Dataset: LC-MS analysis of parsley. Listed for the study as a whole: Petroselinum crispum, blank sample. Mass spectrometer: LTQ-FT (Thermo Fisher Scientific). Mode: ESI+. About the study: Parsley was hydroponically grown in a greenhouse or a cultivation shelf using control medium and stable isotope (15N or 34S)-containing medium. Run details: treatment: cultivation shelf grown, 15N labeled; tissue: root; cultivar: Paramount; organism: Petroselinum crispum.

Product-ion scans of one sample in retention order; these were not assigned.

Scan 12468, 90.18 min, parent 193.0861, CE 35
{"data": [[105.057, 1], [106.953, 5], [133.065, 2], [135.061, 28], [136.991, 1], [148.043, 2], [163.004, 56], [164.942, 100]]}

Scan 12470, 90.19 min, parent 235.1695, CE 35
{"data": [[119.039, 7], [121.009, 26], [125.024, 8], [133.060, 8], [137.006, 13], [141.032, 9], [175.160, 37], [179.097, 30], [189.064, 83], [217.199, 100]]}

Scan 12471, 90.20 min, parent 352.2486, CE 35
{"data": [[106.033, 7], [197.937, 8], [293.887, 34], [306.087, 10], [308.271, 24], [311.295, 100], [323.287, 13], [329.131, 11], [334.366, 56], [342.805, 7]]}

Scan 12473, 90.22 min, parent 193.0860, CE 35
{"data": [[104.973, 1], [107.030, 6], [133.021, 2], [135.012, 28], [137.069, 1], [148.008, 2], [163.003, 57], [164.934, 100]]}

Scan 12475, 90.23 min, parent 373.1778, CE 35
{"data": [[120.978, 4], [142.865, 13], [185.013, 100], [313.303, 3], [326.164, 6], [327.363, 3], [340.916, 3], [345.291, 3], [354.347, 17], [355.235, 23]]}

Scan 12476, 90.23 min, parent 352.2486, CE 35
{"data": [[252.236, 8], [292.241, 7], [293.196, 8], [306.348, 7], [311.304, 100], [316.979, 16], [329.104, 6], [334.305, 47], [335.296, 26], [338.052, 6]]}

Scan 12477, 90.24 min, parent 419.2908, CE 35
{"data": [[161.158, 11], [189.107, 35], [199.186, 11], [217.267, 23], [235.172, 100], [330.997, 17], [359.290, 15], [363.351, 17], [391.137, 12], [401.346, 76]]}

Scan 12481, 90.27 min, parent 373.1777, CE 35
{"data": [[120.903, 5], [142.903, 11], [185.040, 100], [279.336, 9], [280.223, 4], [281.060, 6], [313.331, 5], [326.262, 17], [345.347, 4], [353.881, 11]]}

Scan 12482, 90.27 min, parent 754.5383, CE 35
{"data": [[311.212, 38], [525.658, 35], [588.695, 50], [613.501, 98], [675.966, 41], [677.175, 47], [710.502, 35], [712.960, 52], [736.007, 100], [737.126, 52]]}

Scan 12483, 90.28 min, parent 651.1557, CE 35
{"data": [[271.107, 100], [403.224, 2], [433.321, 3], [475.256, 3], [509.696, 4], [519.201, 66], [565.201, 5], [591.977, 2], [632.499, 7], [633.433, 3]]}

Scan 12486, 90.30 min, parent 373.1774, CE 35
{"data": [[120.952, 6], [185.011, 100], [273.127, 11], [280.351, 7], [326.111, 10], [327.115, 9], [337.386, 11], [354.387, 53], [355.317, 54], [357.252, 6]]}

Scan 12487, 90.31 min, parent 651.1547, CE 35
{"data": [[271.148, 100], [313.221, 2], [433.118, 3], [475.223, 4], [509.581, 4], [519.252, 60], [563.192, 2], [565.212, 6], [632.389, 3], [633.529, 7]]}

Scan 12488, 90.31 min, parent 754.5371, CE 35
{"data": [[498.353, 95], [513.023, 46], [563.508, 100], [613.625, 99], [689.924, 46], [708.051, 76], [718.754, 44], [727.084, 59], [735.788, 92], [736.398, 98]]}

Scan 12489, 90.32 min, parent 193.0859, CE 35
{"data": [[105.078, 1], [107.077, 6], [133.125, 2], [135.072, 29], [137.124, 1], [148.033, 2], [163.064, 56], [164.969, 100], [166.034, 2]]}

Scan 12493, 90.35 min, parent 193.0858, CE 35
{"data": [[105.050, 1], [106.952, 6], [133.059, 2], [135.072, 33], [136.014, 3], [137.089, 1], [148.106, 2], [163.034, 62], [165.017, 100], [166.003, 10]]}

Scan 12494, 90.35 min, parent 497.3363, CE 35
{"data": [[185.045, 32], [330.782, 1], [365.269, 1], [451.539, 1], [479.379, 100], [487.971, 2]]}

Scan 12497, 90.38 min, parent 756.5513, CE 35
{"data": [[293.290, 36], [383.209, 38], [503.269, 33], [565.278, 31], [581.669, 34], [659.497, 32], [697.378, 63], [723.419, 66], [739.312, 85], [740.474, 100]]}

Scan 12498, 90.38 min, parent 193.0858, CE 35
{"data": [[104.995, 1], [107.015, 6], [133.066, 2], [135.062, 30], [136.040, 1], [137.069, 1], [148.062, 2], [163.053, 58], [164.969, 100], [166.055, 3]]}

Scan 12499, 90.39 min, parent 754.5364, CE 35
{"data": [[315.802, 25], [404.335, 43], [613.146, 47], [615.409, 19], [638.386, 34], [708.175, 50], [718.996, 23], [726.537, 27], [735.623, 20], [736.483, 100]]}

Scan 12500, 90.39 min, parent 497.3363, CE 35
{"data": [[185.033, 38], [313.851, 1], [335.148, 1], [339.241, 1], [396.420, 1], [441.700, 2], [455.487, 1], [469.327, 2], [478.857, 4], [479.504, 100]]}

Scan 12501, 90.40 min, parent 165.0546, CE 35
{"data": [[78.912, 65], [106.899, 100], [107.993, 9], [108.973, 11], [121.985, 12], [134.951, 69], [135.985, 11], [137.010, 62], [146.995, 12], [149.990, 9]]}

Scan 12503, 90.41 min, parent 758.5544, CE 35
{"data": [[477.487, 51], [521.285, 45], [595.500, 41], [610.224, 29], [619.311, 31], [722.629, 31], [730.416, 28], [735.440, 38], [739.366, 90], [740.688, 100]]}

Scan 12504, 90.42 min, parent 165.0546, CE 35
{"data": [[76.918, 12], [78.922, 53], [106.882, 100], [108.974, 9], [121.977, 15], [134.965, 70], [135.893, 9], [137.028, 62], [146.941, 11], [149.985, 9]]}

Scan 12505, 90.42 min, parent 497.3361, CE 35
{"data": [[185.090, 34], [193.142, 1], [277.164, 1], [335.304, 2], [361.230, 2], [411.475, 1], [441.370, 5], [479.492, 100], [488.177, 2]]}

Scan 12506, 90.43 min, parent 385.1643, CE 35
{"data": [[165.020, 4], [176.111, 3], [191.067, 4], [193.041, 39], [203.129, 6], [233.088, 100], [327.308, 7], [355.240, 9], [356.218, 10], [367.350, 4]]}

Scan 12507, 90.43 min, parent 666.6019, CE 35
{"data": [[386.191, 19], [482.585, 57], [506.146, 23], [526.772, 33], [599.238, 20], [621.099, 29], [628.491, 46], [647.596, 24], [648.379, 100], [650.246, 23]]}

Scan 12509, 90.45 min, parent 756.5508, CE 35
{"data": [[468.532, 21], [496.356, 100], [500.460, 86], [511.619, 25], [614.701, 43], [643.635, 24], [713.614, 42], [720.532, 26], [737.650, 29], [738.363, 83]]}

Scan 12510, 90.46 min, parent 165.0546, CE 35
{"data": [[76.947, 12], [78.915, 72], [80.916, 8], [106.904, 100], [107.988, 8], [109.001, 11], [121.933, 12], [134.904, 79], [136.049, 16], [137.014, 56]]}

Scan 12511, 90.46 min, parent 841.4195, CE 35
{"data": [[531.356, 29], [607.523, 5], [678.780, 19], [679.509, 61], [693.537, 28], [710.531, 11], [711.480, 100], [765.561, 29], [779.442, 6], [823.299, 13]]}

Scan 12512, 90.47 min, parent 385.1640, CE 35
{"data": [[165.059, 5], [191.115, 4], [193.074, 45], [202.996, 4], [233.139, 100], [327.232, 7], [355.276, 9], [356.314, 11], [366.445, 5], [367.329, 4]]}

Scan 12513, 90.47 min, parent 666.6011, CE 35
{"data": [[399.369, 40], [421.415, 16], [490.323, 21], [503.592, 30], [604.942, 21], [608.352, 21], [620.212, 20], [635.480, 17], [648.521, 100], [649.407, 35]]}

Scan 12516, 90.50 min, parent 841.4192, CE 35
{"data": [[531.456, 26], [678.781, 7], [679.590, 60], [693.656, 17], [710.464, 10], [711.422, 100], [765.566, 24], [779.570, 6], [809.449, 8], [823.394, 12]]}

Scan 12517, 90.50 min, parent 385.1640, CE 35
{"data": [[165.009, 4], [191.040, 4], [193.079, 45], [203.131, 6], [233.153, 100], [323.211, 3], [327.290, 6], [355.166, 8], [356.242, 8], [367.408, 5]]}

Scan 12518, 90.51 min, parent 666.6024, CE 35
{"data": [[246.263, 23], [492.683, 20], [510.941, 26], [567.384, 21], [571.357, 37], [610.440, 43], [619.581, 20], [627.370, 24], [634.467, 23], [648.321, 100]]}

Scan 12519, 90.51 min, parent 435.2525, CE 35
{"data": [[281.107, 27], [307.320, 29], [316.288, 51], [323.188, 31], [336.989, 87], [375.340, 100], [377.332, 25], [405.345, 33], [407.383, 39], [417.279, 91]]}

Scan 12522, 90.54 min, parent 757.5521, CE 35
{"data": [[225.167, 14], [477.799, 43], [500.336, 81], [503.529, 14], [516.522, 30], [710.365, 18], [712.668, 28], [715.174, 21], [738.372, 86], [739.483, 100]]}

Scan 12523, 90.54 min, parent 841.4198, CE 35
{"data": [[531.500, 39], [669.106, 4], [679.380, 91], [693.456, 34], [710.750, 31], [711.487, 100], [765.405, 36], [779.687, 5], [809.543, 7], [823.341, 13]]}

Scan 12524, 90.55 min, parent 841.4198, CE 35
{"data": [[531.479, 24], [532.451, 13], [679.496, 68], [680.563, 28], [693.380, 22], [694.444, 12], [711.394, 100], [712.459, 43], [765.484, 32], [766.560, 12]]}

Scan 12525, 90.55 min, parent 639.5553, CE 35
{"data": [[337.048, 7], [371.232, 11], [387.224, 18], [389.360, 65], [406.938, 27], [486.004, 11], [562.905, 10], [579.415, 8], [611.828, 19], [621.473, 100]]}

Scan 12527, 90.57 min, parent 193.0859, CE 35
{"data": [[105.052, 1], [106.953, 5], [133.085, 2], [135.023, 28], [137.039, 1], [148.055, 2], [163.013, 58], [164.985, 100]]}

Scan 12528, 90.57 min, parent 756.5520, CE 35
{"data": [[435.458, 35], [496.430, 100], [500.475, 61], [510.556, 44], [577.001, 51], [679.000, 47], [725.569, 87], [729.733, 34], [738.067, 31], [739.531, 98]]}

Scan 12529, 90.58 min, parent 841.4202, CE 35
{"data": [[531.433, 25], [532.526, 11], [679.460, 49], [680.473, 22], [693.492, 22], [694.503, 10], [711.407, 100], [712.405, 44], [765.484, 24], [766.517, 10]]}

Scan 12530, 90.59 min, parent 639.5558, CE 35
{"data": [[204.770, 10], [369.138, 14], [387.258, 26], [388.669, 15], [389.352, 42], [406.954, 25], [563.373, 13], [565.791, 15], [611.338, 25], [621.510, 100]]}

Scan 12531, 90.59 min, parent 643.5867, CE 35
{"data": [[441.431, 6], [464.295, 6], [490.951, 13], [551.722, 6], [597.256, 7], [607.113, 7], [610.392, 8], [615.681, 8], [625.373, 100], [626.423, 18]]}

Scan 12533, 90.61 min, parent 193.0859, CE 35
{"data": [[105.057, 1], [106.955, 6], [133.065, 2], [135.026, 28], [137.002, 1], [148.103, 2], [163.024, 56], [164.960, 100]]}

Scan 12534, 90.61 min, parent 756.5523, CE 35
{"data": [[479.481, 24], [493.757, 32], [495.376, 16], [496.460, 75], [500.495, 34], [518.465, 20], [566.610, 19], [626.217, 17], [738.801, 49], [739.538, 100]]}

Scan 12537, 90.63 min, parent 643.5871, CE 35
{"data": [[492.921, 11], [495.376, 7], [527.363, 6], [583.326, 10], [597.174, 13], [599.424, 9], [602.395, 7], [612.251, 5], [625.413, 100], [634.391, 6]]}

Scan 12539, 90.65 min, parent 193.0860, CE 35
{"data": [[105.033, 1], [107.026, 5], [133.071, 1], [135.087, 27], [137.063, 1], [147.999, 2], [163.044, 58], [164.980, 100]]}

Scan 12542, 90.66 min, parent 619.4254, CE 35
{"data": [[289.303, 100], [389.438, 18], [411.431, 48], [421.426, 15], [423.471, 99], [463.466, 21], [467.375, 12], [477.360, 27], [587.493, 12], [601.511, 96]]}

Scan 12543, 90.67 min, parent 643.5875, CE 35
{"data": [[369.404, 4], [389.360, 6], [408.850, 4], [412.883, 5], [415.049, 3], [440.517, 5], [577.386, 5], [593.019, 8], [625.407, 100], [626.500, 10]]}

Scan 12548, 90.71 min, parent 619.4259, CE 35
{"data": [[289.279, 100], [411.376, 20], [421.488, 21], [423.460, 87], [463.475, 17], [485.519, 10], [541.526, 10], [577.446, 13], [600.940, 17], [601.631, 79]]}

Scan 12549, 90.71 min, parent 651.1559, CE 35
{"data": [[271.125, 100], [403.217, 2], [425.244, 3], [433.117, 5], [475.216, 4], [509.676, 2], [519.198, 64], [565.062, 5], [618.285, 2], [632.739, 4]]}

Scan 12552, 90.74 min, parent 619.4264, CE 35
{"data": [[289.290, 60], [411.394, 9], [423.420, 100], [463.563, 10], [481.389, 10], [545.421, 11], [573.445, 9], [577.537, 12], [583.510, 15], [601.408, 65]]}

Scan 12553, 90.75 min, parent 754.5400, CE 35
{"data": [[469.230, 32], [478.404, 29], [498.318, 41], [601.097, 23], [613.527, 48], [693.631, 30], [708.181, 35], [718.610, 73], [735.926, 34], [736.606, 100]]}

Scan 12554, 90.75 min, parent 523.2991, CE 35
{"data": [[185.054, 59], [337.317, 17], [349.284, 4], [461.782, 4], [463.542, 4], [467.395, 7], [504.233, 8], [505.442, 100], [515.001, 12], [516.946, 6]]}

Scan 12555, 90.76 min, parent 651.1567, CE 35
{"data": [[271.118, 100], [403.275, 4], [433.256, 5], [475.376, 3], [509.669, 5], [519.227, 73], [565.299, 5], [618.403, 2], [632.485, 8], [633.452, 2]]}

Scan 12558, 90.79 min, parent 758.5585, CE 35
{"data": [[342.339, 28], [477.516, 28], [479.232, 22], [504.678, 23], [541.443, 39], [700.437, 23], [712.411, 69], [717.673, 27], [725.541, 27], [740.559, 100]]}

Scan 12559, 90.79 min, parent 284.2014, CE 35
{"data": [[156.103, 5], [157.020, 12], [183.971, 11], [185.016, 6], [186.115, 9], [200.186, 4], [242.196, 5], [248.265, 11], [256.223, 100], [266.214, 17]]}

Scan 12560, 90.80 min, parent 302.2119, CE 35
{"data": [[140.975, 8], [155.012, 10], [186.017, 9], [242.218, 8], [256.292, 6], [258.294, 5], [259.260, 6], [260.191, 7], [267.262, 6], [284.179, 100]]}

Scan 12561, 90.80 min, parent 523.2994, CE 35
{"data": [[185.066, 67], [231.146, 5], [250.889, 5], [313.020, 4], [419.245, 5], [435.337, 4], [454.080, 4], [457.806, 4], [473.346, 7], [505.310, 100]]}

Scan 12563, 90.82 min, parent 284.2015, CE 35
{"data": [[157.039, 10], [184.038, 11], [185.089, 5], [186.006, 10], [199.093, 3], [200.163, 3], [242.195, 5], [248.235, 7], [256.190, 100], [266.231, 15]]}

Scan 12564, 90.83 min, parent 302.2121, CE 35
{"data": [[141.049, 8], [155.076, 12], [172.039, 5], [186.054, 7], [242.253, 10], [258.261, 7], [259.160, 8], [260.198, 8], [267.277, 6], [284.208, 100]]}

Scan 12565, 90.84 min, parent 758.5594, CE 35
{"data": [[277.113, 29], [501.596, 28], [521.419, 17], [610.500, 35], [618.214, 13], [649.219, 23], [660.297, 22], [667.000, 14], [739.577, 100], [740.648, 64]]}

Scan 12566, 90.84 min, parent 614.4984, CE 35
{"data": [[256.243, 7], [284.308, 27], [335.325, 3], [547.357, 3], [554.822, 6], [572.568, 22], [573.212, 14], [586.649, 100], [587.706, 15], [596.501, 26]]}

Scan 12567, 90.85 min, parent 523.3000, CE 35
{"data": [[185.072, 82], [337.288, 21], [393.235, 8], [411.685, 7], [456.357, 7], [459.218, 9], [471.161, 9], [500.813, 7], [504.693, 10], [505.381, 100]]}

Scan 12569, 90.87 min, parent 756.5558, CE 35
{"data": [[221.124, 40], [322.366, 35], [496.464, 84], [597.522, 37], [599.979, 41], [625.448, 41], [643.733, 37], [694.543, 83], [737.409, 100], [738.452, 66]]}

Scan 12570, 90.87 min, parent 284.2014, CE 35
{"data": [[157.061, 8], [172.037, 3], [183.991, 10], [185.001, 6], [186.119, 9], [200.168, 3], [242.080, 5], [248.235, 5], [256.175, 100], [266.208, 13]]}

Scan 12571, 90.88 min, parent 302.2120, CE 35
{"data": [[140.983, 7], [155.069, 12], [169.030, 5], [186.147, 8], [242.264, 11], [256.231, 6], [258.205, 6], [259.178, 6], [260.185, 8], [284.172, 100]]}

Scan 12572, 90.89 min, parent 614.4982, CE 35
{"data": [[258.254, 5], [284.350, 22], [286.155, 9], [321.323, 4], [573.057, 23], [586.637, 100], [587.743, 11], [595.700, 5], [596.577, 17], [597.425, 7]]}

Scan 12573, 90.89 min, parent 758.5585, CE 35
{"data": [[411.200, 21], [435.010, 30], [478.545, 35], [504.674, 31], [610.375, 34], [628.248, 33], [672.067, 30], [722.275, 37], [739.390, 29], [740.468, 100]]}

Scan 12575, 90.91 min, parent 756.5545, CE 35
{"data": [[496.219, 80], [515.362, 34], [607.525, 40], [609.411, 39], [625.480, 89], [657.568, 42], [710.631, 45], [714.173, 36], [737.457, 100], [738.726, 37]]}

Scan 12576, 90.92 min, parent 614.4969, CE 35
{"data": [[243.239, 3], [284.273, 16], [321.269, 4], [555.768, 5], [570.657, 4], [572.724, 17], [573.668, 7], [586.593, 100], [587.664, 13], [596.630, 14]]}

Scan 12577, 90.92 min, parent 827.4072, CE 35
{"data": [[445.535, 30], [463.423, 33], [517.416, 30], [575.527, 52], [593.488, 33], [629.494, 29], [647.474, 100], [679.256, 30], [705.555, 35], [809.638, 78]]}

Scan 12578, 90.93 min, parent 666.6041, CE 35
{"data": [[237.895, 8], [421.234, 10], [460.464, 8], [484.964, 9], [541.113, 9], [553.076, 10], [604.926, 12], [623.535, 9], [635.455, 10], [648.480, 100]]}

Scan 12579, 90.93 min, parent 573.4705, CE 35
{"data": [[243.253, 16], [303.196, 4], [321.199, 8], [431.369, 6], [433.407, 5], [461.555, 6], [491.473, 4], [527.189, 4], [554.414, 3], [555.517, 100]]}

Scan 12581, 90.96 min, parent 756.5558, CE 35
{"data": [[406.420, 20], [496.446, 35], [500.411, 52], [552.864, 24], [668.991, 23], [709.726, 20], [714.318, 51], [737.333, 66], [738.506, 100], [739.712, 20]]}

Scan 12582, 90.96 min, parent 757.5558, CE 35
{"data": [[277.085, 58], [495.280, 12], [496.551, 47], [500.332, 61], [560.371, 12], [609.359, 85], [627.311, 21], [659.774, 17], [738.461, 36], [739.343, 100]]}

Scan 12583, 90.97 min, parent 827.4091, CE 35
{"data": [[445.441, 28], [463.535, 47], [499.509, 26], [575.482, 52], [629.556, 26], [647.310, 100], [679.400, 33], [705.400, 37], [751.489, 40], [809.588, 80]]}

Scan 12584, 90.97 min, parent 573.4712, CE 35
{"data": [[225.164, 2], [243.230, 18], [285.101, 2], [303.294, 6], [321.213, 6], [461.424, 8], [491.541, 3], [545.512, 2], [555.478, 100], [556.440, 4]]}

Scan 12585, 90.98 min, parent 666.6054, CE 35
{"data": [[425.331, 45], [427.344, 43], [507.022, 38], [507.659, 42], [530.245, 35], [560.294, 48], [603.006, 35], [631.145, 49], [648.748, 100], [649.532, 100]]}

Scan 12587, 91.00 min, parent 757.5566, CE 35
{"data": [[413.374, 13], [495.361, 24], [496.431, 30], [497.289, 13], [500.133, 22], [503.260, 13], [541.790, 16], [628.164, 13], [720.614, 25], [739.308, 100]]}

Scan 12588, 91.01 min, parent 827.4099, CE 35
{"data": [[463.413, 57], [499.448, 34], [517.526, 46], [575.481, 78], [593.458, 36], [629.516, 37], [647.390, 100], [705.563, 45], [751.365, 66], [809.616, 95]]}

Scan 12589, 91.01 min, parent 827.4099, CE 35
{"data": [[463.465, 35], [517.428, 30], [575.429, 50], [593.487, 33], [647.345, 100], [648.446, 33], [679.399, 41], [705.398, 31], [751.454, 39], [809.470, 90]]}

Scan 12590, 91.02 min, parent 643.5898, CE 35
{"data": [[349.361, 28], [381.063, 16], [433.065, 15], [527.086, 11], [580.077, 11], [584.176, 11], [608.448, 16], [624.038, 15], [625.330, 100], [626.367, 37]]}

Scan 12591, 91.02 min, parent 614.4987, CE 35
{"data": [[284.207, 22], [285.261, 11], [556.499, 5], [572.814, 6], [573.808, 18], [574.646, 10], [586.627, 100], [587.738, 48], [596.539, 10], [597.443, 23]]}

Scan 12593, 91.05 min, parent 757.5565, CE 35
{"data": [[430.304, 9], [495.519, 14], [503.178, 19], [573.612, 14], [627.331, 11], [685.042, 22], [696.760, 14], [721.568, 9], [738.154, 28], [739.477, 100]]}

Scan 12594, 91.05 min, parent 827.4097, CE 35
{"data": [[463.376, 42], [575.458, 35], [593.449, 33], [647.460, 100], [648.454, 27], [679.338, 31], [705.348, 31], [751.447, 44], [809.452, 86], [810.436, 30]]}

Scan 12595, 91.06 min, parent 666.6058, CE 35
{"data": [[313.201, 18], [384.389, 21], [438.354, 16], [524.628, 23], [534.324, 15], [542.060, 29], [604.572, 15], [607.211, 15], [648.025, 100], [649.044, 36]]}

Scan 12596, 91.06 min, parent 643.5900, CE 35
{"data": [[446.241, 16], [473.428, 7], [477.481, 12], [519.443, 9], [523.195, 10], [556.612, 8], [599.364, 12], [620.901, 12], [625.254, 100], [626.197, 10]]}

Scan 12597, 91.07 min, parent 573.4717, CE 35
{"data": [[215.079, 3], [221.078, 5], [243.286, 17], [303.121, 3], [321.215, 7], [417.448, 2], [431.394, 10], [461.526, 10], [555.509, 100], [556.525, 7]]}

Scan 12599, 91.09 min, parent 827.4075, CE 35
{"data": [[463.463, 45], [517.447, 32], [575.422, 46], [593.476, 37], [647.372, 100], [679.316, 34], [705.442, 41], [751.460, 47], [809.438, 92], [810.440, 31]]}

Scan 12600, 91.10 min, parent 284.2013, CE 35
{"data": [[129.903, 43], [130.908, 15], [131.978, 20], [158.016, 15], [202.187, 14], [230.250, 23], [257.209, 56], [258.289, 23], [268.218, 100], [269.264, 16]]}

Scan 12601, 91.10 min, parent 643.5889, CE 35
{"data": [[290.135, 21], [375.167, 18], [443.452, 21], [515.860, 24], [583.187, 19], [612.386, 28], [615.914, 19], [625.412, 100], [626.613, 35], [633.680, 34]]}

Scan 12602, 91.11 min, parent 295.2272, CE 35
{"data": [[171.135, 1], [277.221, 100]]}

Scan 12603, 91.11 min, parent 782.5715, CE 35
{"data": [[412.385, 19], [413.316, 26], [568.854, 16], [660.214, 12], [692.217, 18], [747.697, 19], [753.241, 12], [764.835, 36], [765.551, 100], [774.099, 20]]}

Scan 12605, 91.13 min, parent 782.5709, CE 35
{"data": [[411.341, 100], [500.452, 29], [502.375, 35], [518.481, 52], [602.313, 25], [630.775, 19], [701.343, 27], [762.933, 20], [763.621, 57], [764.485, 54]]}

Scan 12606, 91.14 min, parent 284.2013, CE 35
{"data": [[129.967, 39], [130.980, 14], [131.971, 20], [157.998, 14], [202.152, 12], [230.243, 23], [257.208, 36], [258.314, 19], [268.205, 100], [269.264, 15]]}

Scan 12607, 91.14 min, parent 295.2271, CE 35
{"data": [[141.001, 2], [171.062, 2], [267.251, 1], [277.177, 100]]}

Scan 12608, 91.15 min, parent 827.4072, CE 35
{"data": [[464.444, 37], [576.405, 44], [647.369, 29], [648.436, 100], [680.370, 30], [706.462, 36], [752.343, 43], [800.469, 29], [810.479, 92], [811.582, 50]]}

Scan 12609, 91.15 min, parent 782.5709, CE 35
{"data": [[295.048, 31], [411.274, 25], [426.108, 44], [433.446, 22], [501.444, 31], [593.483, 25], [621.691, 34], [729.056, 28], [729.706, 25], [765.677, 100]]}
